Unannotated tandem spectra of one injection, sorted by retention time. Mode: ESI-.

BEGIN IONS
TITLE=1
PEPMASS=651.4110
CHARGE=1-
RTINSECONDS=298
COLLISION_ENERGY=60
67.0636 87
89.1121 88
295.1386 100
316.7037 93
END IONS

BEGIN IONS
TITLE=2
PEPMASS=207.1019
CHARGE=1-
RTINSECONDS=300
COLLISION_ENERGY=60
51.0477 5
61.9869 100
66.9159 6
149.0592 8
177.0550 26
END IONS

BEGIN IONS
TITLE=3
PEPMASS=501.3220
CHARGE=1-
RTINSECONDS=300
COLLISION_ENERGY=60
171.1871 81
246.9477 86
407.1340 100
486.1716 86
END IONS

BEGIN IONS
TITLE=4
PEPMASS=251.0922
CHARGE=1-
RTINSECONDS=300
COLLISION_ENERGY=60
53.1345 52
60.2794 53
74.7765 60
92.3411 100
124.6379 76
182.0296 58
190.3566 70
197.7001 67
END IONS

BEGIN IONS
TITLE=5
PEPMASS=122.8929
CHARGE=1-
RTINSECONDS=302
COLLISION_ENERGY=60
54.0839 87
65.6567 97
77.0140 100
120.7428 82
END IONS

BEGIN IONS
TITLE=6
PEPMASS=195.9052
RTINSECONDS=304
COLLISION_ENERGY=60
61.9869 22
103.9188 100
160.8411 35
END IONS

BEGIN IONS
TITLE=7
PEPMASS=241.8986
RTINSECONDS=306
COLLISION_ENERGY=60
61.9869 22
103.9188 100
END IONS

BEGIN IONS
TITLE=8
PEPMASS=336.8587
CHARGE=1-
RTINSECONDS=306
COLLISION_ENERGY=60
57.1722 16
59.8318 22
69.5702 19
73.3107 21
87.9238 40
92.3422 100
104.0651 19
131.3134 18
187.4532 22
END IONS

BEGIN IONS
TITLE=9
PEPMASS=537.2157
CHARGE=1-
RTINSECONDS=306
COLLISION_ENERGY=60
61.9868 11
79.9558 16
96.9588 100
364.9009 9
381.4105 10
520.7296 12
520.8041 11
END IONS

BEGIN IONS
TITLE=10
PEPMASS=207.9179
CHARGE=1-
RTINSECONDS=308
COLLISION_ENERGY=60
55.5087 4
57.4018 5
61.9869 100
92.3408 8
148.1290 5
164.2601 6
166.6097 6
END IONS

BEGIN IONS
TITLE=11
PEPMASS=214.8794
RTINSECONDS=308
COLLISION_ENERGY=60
61.9869 59
122.8929 100
144.0077 14
END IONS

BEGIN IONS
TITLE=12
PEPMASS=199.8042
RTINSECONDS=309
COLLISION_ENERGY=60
61.9868 24
131.8435 6
162.8379 100
164.8350 76
195.0982 6
END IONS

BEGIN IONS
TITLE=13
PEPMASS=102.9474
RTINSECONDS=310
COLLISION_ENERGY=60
59.8904 61
92.3423 100
END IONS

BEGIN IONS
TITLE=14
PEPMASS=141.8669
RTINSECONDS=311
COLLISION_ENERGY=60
50.5830 61
63.3484 76
63.4421 68
75.3930 70
81.9093 80
82.6990 75
88.6805 75
93.4489 89
141.8671 100
END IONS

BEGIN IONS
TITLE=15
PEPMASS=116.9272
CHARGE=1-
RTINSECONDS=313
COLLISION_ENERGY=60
92.3433 17
99.9244 100
100.9245 6
116.9270 17
END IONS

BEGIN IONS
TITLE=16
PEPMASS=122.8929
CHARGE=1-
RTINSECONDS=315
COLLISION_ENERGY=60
83.2135 26
85.7107 25
92.3416 100
95.0126 28
END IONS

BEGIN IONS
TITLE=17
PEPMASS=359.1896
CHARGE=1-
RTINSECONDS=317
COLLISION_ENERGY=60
79.9559 100
END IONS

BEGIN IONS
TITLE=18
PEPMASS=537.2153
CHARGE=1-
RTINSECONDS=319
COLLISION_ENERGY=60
51.0516 5
79.9557 26
87.9242 7
96.9587 100
103.9188 12
150.8215 6
151.1063 8
331.1998 6
391.2849 24
445.2043 15
530.3907 7
END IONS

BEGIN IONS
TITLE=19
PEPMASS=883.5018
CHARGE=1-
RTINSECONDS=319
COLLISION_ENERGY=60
70.0733 74
114.9529 73
132.1512 82
169.8861 84
240.7926 84
294.7953 80
306.3292 89
473.5760 100
872.8826 97
END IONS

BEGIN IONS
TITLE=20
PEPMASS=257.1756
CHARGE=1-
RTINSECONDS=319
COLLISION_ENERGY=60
50.9101 50
56.4065 48
56.6486 41
65.1961 44
71.3243 44
79.3539 48
92.3413 100
110.9996 53
148.7370 56
183.3690 52
225.8064 62
END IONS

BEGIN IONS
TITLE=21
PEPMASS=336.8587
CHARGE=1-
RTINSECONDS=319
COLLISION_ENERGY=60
244.1845 87
311.2152 100
319.1096 91
331.2695 92
END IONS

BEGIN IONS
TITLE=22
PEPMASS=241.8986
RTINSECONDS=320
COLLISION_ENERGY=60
61.9869 21
103.9188 100
END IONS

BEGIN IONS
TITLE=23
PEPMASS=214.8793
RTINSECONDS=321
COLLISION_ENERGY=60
61.9869 50
122.8929 100
144.0080 19
END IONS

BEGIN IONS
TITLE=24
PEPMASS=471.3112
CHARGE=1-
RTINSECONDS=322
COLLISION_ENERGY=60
54.3573 15
61.9870 21
64.2854 14
64.6314 14
73.2502 16
77.2977 15
92.3422 100
96.9589 20
97.5903 16
121.1869 16
144.2813 17
195.5323 18
300.2658 17
END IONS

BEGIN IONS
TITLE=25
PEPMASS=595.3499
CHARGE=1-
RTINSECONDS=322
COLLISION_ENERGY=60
59.0123 100
94.0649 27
124.0752 21
134.0964 100
136.9704 17
224.1711 18
297.3298 19
520.8250 21
593.1197 18
END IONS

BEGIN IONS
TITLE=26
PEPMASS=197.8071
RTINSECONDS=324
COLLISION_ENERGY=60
61.9869 24
160.8409 34
162.8381 100
END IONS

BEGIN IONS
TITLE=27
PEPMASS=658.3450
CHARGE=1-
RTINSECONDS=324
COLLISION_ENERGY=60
61.9869 100
END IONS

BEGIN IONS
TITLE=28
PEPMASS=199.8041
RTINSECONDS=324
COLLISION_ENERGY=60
61.9869 9
162.0203 5
162.8382 100
164.8350 97
195.8084 5
END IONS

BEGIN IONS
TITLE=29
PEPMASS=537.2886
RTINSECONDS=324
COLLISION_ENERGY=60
79.9559 37
80.9637 5
95.9509 12
96.9586 100
507.2411 16
537.2892 23
END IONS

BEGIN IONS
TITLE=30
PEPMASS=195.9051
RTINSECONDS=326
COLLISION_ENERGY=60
61.9869 23
103.9188 100
160.8409 76
END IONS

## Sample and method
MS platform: Thermo Q Exactive Orbitrap
Preparation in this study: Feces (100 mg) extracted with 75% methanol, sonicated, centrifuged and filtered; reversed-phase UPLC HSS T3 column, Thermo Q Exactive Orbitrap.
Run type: pooled QC
Run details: material: Feces; chromatography: Reversed phase; ACQUITY UPLC HSS T3 (100 x 2.1mm, 1.8um); duration: 2 weeks
Study: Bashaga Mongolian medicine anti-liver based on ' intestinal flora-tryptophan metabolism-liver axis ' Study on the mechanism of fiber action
